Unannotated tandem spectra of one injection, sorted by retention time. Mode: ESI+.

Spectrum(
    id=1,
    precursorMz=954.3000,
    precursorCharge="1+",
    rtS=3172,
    msms=[(341.0793, 17), (355.1666, 67), (356.1098, 40), (357.1546, 37), (373.1158, 34), (429.1779, 65), (430.1094, 53), (431.1595, 100), (445.1072, 18), (446.2849, 21), (447.1272, 18), (579.2157, 16), (890.3228, 16), (891.2325, 57)]
)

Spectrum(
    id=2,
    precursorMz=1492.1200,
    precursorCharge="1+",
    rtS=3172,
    msms=[(732.6050, 55), (733.5970, 97), (734.5936, 58), (746.6556, 9), (747.6041, 14), (748.6367, 10), (758.5979, 61), (759.6334, 100), (760.6344, 62), (772.7223, 7), (773.6671, 14), (774.7216, 10), (916.7168, 5), (1433.1924, 12)]
)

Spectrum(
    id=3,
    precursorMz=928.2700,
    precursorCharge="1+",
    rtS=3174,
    msms=[(267.1500, 9), (355.0368, 9), (357.1186, 16), (430.1909, 17), (431.0752, 9), (432.1964, 7), (446.1882, 9), (502.8782, 10), (505.0160, 9), (655.2861, 9), (868.8982, 7), (872.4950, 9), (892.5363, 26), (893.3080, 100)]
)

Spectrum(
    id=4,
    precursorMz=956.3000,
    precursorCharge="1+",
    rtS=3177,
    msms=[(266.9927, 25), (283.1308, 26), (356.1994, 51), (357.2024, 76), (358.1650, 28), (373.2466, 33), (430.2055, 49), (431.2360, 62), (432.0931, 55), (433.2223, 37), (446.1092, 27), (447.1201, 34), (449.2519, 30), (893.2880, 100)]
)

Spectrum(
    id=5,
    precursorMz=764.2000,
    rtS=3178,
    msms=[(120.9661, 5), (164.0086, 17), (184.0733, 62), (185.0771, 8), (186.0777, 5), (223.0640, 5), (313.2749, 5), (355.0695, 6), (356.0721, 5), (357.0685, 18), (358.0692, 7), (359.0646, 6), (622.4883, 11), (623.5032, 100)]
)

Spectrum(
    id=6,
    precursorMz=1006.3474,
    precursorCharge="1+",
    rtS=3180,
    msms=[(397.3724, 38), (490.1138, 28), (694.3016, 28), (723.5203, 28), (764.7273, 56), (782.7113, 30), (824.0225, 35), (865.9413, 36), (887.4913, 33), (947.6609, 35), (960.8186, 31), (987.8595, 42), (988.5192, 47), (989.1251, 100)]
)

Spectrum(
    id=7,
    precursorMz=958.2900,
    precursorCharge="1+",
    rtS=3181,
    msms=[(344.0522, 70), (356.1124, 38), (357.0933, 85), (358.1649, 88), (431.1616, 69), (432.1476, 64), (433.1552, 100), (434.1949, 43), (448.1479, 53), (521.2188, 37), (894.5774, 51), (895.3807, 93), (928.4014, 50), (940.8076, 46)]
)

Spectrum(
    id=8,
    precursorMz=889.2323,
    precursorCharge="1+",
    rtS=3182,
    msms=[(355.1066, 13), (429.1247, 18), (504.4055, 15), (681.6932, 13), (703.7229, 22), (704.6866, 72), (801.6041, 14), (806.6724, 75), (807.5734, 100), (828.5242, 19), (829.5378, 28), (830.6589, 29), (870.6351, 38), (871.7194, 47)]
)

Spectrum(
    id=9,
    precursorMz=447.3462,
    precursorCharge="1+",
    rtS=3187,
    msms=[(85.1016, 17), (99.0906, 17), (141.0724, 73), (148.9696, 5), (287.6930, 2), (289.0820, 100), (307.1520, 34), (431.0859, 32)]
)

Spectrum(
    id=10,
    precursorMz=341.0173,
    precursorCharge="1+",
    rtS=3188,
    msms=[(91.0576, 3), (324.9874, 92), (341.0184, 100)]
)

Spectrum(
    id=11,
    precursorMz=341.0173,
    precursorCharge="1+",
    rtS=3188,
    msms=[(73.0316, 3), (323.3199, 2), (325.0435, 100)]
)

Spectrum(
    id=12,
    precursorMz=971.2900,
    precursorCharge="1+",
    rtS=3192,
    msms=[(302.0784, 40), (355.1027, 44), (366.1766, 31), (450.2637, 31), (505.5703, 37), (586.5159, 59), (630.7997, 32), (673.2787, 34), (699.9172, 33), (723.6278, 45), (911.3303, 38), (914.0453, 42), (952.9221, 100), (955.2898, 84)]
)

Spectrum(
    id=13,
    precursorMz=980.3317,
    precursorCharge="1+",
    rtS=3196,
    msms=[(281.0541, 40), (353.0828, 24), (355.1413, 34), (429.1386, 90), (503.0782, 89), (577.6019, 32), (752.4402, 21), (784.6521, 25), (807.6344, 20), (920.3135, 64), (946.3641, 36), (950.5765, 22), (962.4026, 100), (963.2957, 34)]
)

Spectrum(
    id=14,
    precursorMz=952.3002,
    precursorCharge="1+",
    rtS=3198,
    msms=[(221.2543, 3), (267.0847, 7), (281.1589, 20), (297.1031, 3), (341.0978, 19), (355.1791, 73), (371.1906, 22), (429.1165, 100), (445.2901, 17), (503.1740, 13), (519.1606, 5), (651.2634, 10), (888.1229, 4), (889.3893, 22)]
)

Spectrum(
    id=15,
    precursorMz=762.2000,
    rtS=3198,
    msms=[(184.0731, 100), (185.0771, 27), (186.0778, 21), (187.0806, 4), (223.0634, 15), (224.0624, 5), (225.0579, 4), (281.0523, 6), (299.0614, 6), (301.0588, 4), (355.0694, 23), (356.0702, 18), (357.0670, 25), (431.0865, 5)]
)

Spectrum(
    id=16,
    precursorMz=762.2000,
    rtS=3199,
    msms=[(183.9675, 39), (184.9953, 14), (267.0465, 9), (269.0567, 9), (355.0466, 61), (356.0841, 41), (357.0321, 89), (371.0684, 92), (372.1218, 64), (373.0590, 100), (430.0962, 14), (431.1494, 16), (445.2135, 10), (577.5757, 12)]
)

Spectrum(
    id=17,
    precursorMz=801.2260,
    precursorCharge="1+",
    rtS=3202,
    msms=[(184.0369, 100), (184.9570, 12), (382.3201, 17), (414.2125, 16), (659.6759, 41), (660.6427, 28), (677.7214, 7), (678.6189, 14), (741.5931, 20), (742.6030, 17), (757.6362, 42), (758.5291, 21), (782.6703, 77), (783.7367, 40)]
)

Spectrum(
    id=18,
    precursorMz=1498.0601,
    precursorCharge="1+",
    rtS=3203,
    msms=[(385.3607, 21), (706.5213, 25), (707.5696, 64), (708.5797, 25), (736.5428, 21), (748.7594, 18), (749.5760, 16), (758.3931, 15), (766.5286, 34), (778.6863, 26), (791.5548, 100), (792.7574, 22), (808.7861, 20), (1480.0703, 30)]
)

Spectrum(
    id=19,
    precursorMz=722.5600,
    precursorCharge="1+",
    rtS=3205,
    msms=[(125.0000, 3), (184.0735, 100), (185.0773, 23), (186.0779, 10)]
)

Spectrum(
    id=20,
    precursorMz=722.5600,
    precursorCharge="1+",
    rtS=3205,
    msms=[(184.0553, 100), (185.0158, 29), (186.0289, 14), (362.2868, 5), (364.3099, 4), (598.5460, 5), (704.6038, 2)]
)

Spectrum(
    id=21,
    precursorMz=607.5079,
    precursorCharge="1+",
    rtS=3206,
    msms=[(149.1236, 3), (225.2456, 3), (261.3274, 5), (265.3083, 4), (277.2652, 4), (279.2940, 100), (281.1223, 4), (291.2725, 3), (293.2907, 3), (309.2978, 4), (495.3991, 5), (551.4052, 45), (589.5222, 17), (590.5375, 6)]
)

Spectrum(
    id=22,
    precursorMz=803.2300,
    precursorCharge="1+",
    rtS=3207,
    msms=[(184.0768, 100), (184.9908, 12), (564.2132, 13), (618.4270, 28), (662.5989, 12), (679.6093, 13), (742.6976, 12), (743.6119, 46), (744.6963, 29), (745.7859, 22), (759.6035, 30), (760.6771, 16), (784.7296, 53), (785.7083, 48)]
)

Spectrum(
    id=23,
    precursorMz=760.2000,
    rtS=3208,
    msms=[(184.0109, 100), (185.0188, 19), (186.0560, 2), (266.9339, 4), (355.0410, 26), (371.0503, 30), (429.0962, 5), (445.0877, 3)]
)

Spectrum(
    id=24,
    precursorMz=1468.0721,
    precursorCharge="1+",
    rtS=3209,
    msms=[(720.7780, 60), (721.7362, 65), (722.7075, 50), (733.5747, 26), (734.6998, 37), (735.6654, 35), (736.6660, 23), (746.6500, 56), (747.6676, 100), (748.6906, 61), (760.6025, 20), (761.7338, 13), (762.6993, 12), (1409.2828, 15)]
)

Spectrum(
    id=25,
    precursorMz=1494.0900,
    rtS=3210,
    msms=[(732.5778, 44), (733.6476, 21), (734.5806, 40), (735.6230, 32), (736.6196, 15), (746.5782, 64), (747.5902, 100), (748.6019, 77), (758.6754, 16), (759.7037, 50), (760.7357, 50), (761.6443, 54), (762.6154, 28), (1435.3273, 18)]
)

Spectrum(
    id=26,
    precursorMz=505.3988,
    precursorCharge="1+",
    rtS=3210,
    msms=[(184.1335, 66), (281.1472, 58), (282.1214, 36), (283.1206, 92), (407.3227, 28), (417.0796, 41), (417.9097, 23), (445.3490, 30), (459.7616, 41), (460.5500, 60), (486.7530, 32), (487.5638, 100), (488.4608, 54), (489.2310, 93)]
)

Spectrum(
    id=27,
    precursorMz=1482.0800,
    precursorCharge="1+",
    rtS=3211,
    msms=[(720.6185, 89), (721.7207, 81), (722.6931, 77), (734.5056, 99), (735.6281, 100), (736.5804, 61), (746.6602, 41), (748.1104, 80), (748.7211, 64), (749.5939, 69), (759.6911, 38), (760.5565, 95), (761.7611, 47), (762.6699, 85)]
)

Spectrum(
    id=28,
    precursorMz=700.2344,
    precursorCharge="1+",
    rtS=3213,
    msms=[(207.0141, 4), (223.0103, 15), (266.9884, 6), (281.0509, 7), (297.0189, 5), (341.0298, 4), (355.0334, 46), (371.0674, 98), (429.0681, 22), (445.0736, 100), (503.0838, 2), (519.1034, 21), (593.0195, 3), (682.5940, 4)]
)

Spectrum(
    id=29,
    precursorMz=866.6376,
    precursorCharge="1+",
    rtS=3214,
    msms=[(184.1000, 4), (502.4066, 8), (504.3642, 4), (584.3609, 4), (610.5436, 5), (627.6858, 4), (680.7012, 4), (681.6368, 100), (682.6304, 5), (766.5530, 4), (806.6165, 15), (807.6263, 11), (808.6449, 15), (848.5852, 39)]
)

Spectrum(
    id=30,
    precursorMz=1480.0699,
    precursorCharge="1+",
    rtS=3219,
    msms=[(720.6945, 35), (721.6010, 43), (722.6796, 36), (732.6140, 59), (733.6031, 95), (734.6049, 87), (746.6138, 81), (747.6277, 100), (748.6771, 64), (758.6792, 33), (759.6846, 46), (760.7434, 44), (761.7030, 16), (1421.2504, 17)]
)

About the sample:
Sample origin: Mus musculus
Instrument: LTQ Orbitrap Velos
Study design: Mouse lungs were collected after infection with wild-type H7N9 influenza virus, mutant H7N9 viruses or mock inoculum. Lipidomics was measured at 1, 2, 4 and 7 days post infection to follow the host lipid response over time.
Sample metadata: material: lung; method: lipidomics LC-MS/MS positive mode, LTQ Orbitrap Velos; time: 7 days
Project: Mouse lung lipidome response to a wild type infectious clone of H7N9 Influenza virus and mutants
